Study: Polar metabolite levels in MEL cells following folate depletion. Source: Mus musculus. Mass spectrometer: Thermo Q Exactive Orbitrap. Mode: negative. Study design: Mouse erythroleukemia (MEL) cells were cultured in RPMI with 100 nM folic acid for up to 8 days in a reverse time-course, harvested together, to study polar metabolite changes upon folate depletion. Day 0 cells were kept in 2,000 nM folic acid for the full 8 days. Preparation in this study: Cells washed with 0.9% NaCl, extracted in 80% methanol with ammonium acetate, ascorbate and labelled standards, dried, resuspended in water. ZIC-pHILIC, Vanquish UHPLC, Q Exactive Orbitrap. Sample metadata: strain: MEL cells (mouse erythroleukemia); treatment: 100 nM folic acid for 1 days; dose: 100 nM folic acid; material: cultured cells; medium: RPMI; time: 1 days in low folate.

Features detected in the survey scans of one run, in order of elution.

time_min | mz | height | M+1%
11.99 | 189.041 | 4.2e4 | -
11.99 | 187.098 | 4.1e4 | -
11.99 | 468.961 | 3.6e4 | -
11.99 | 160.026 | 2.9e4 | -
11.99 | 139.052 | 2.8e4 | -
11.99 | 279.037 | 2.7e4 | -
11.99 | 328.926 | 2.7e4 | -
11.99 | 333.030 | 2.7e4 | -
12.03 | 261.073 | 4.5e5 | 10
12.03 | 232.010 | 1.6e5 | -
12.03 | 262.954 | 1.0e5 | -
12.03 | 673.158 | 6.5e4 | -
12.03 | 158.010 | 3.8e4 | -
12.03 | 235.027 | 3.5e4 | -
12.03 | 141.020 | 3.0e4 | -
12.03 | 163.113 | 2.4e4 | -
12.03 | 504.088 | 2.3e4 | -
12.07 | 247.058 | 5.1e5 | -
12.07 | 105.019 | 3.8e5 | -
12.07 | 270.940 | 3.6e5 | -
12.07 | 287.954 | 3.1e5 | -
12.07 | 281.016 | 2.9e5 | -
12.07 | 209.976 | 2.8e5 | -
12.07 | 366.928 | 2.0e5 | -
12.07 | 289.950 | 1.2e5 | -
12.07 | 229.047 | 1.0e5 | -
12.07 | 269.943 | 8.8e4 | -
12.07 | 314.947 | 8.8e4 | -
12.07 | 290.947 | 8.1e4 | -
12.07 | 348.918 | 7.4e4 | -
12.07 | 211.972 | 6.1e4 | -
12.07 | 263.005 | 5.8e4 | -
12.07 | 212.970 | 3.9e4 | -
12.07 | 137.005 | 3.6e4 | -
12.07 | 164.984 | 2.7e4 | -
12.10 | 518.958 | 1.7e5 | 29
12.10 | 125.900 | 1.1e5 | -
12.10 | 135.945 | 7.9e4 | -
12.10 | 542.890 | 6.7e4 | -
12.12 | 505.435 | 2.8e4 | -
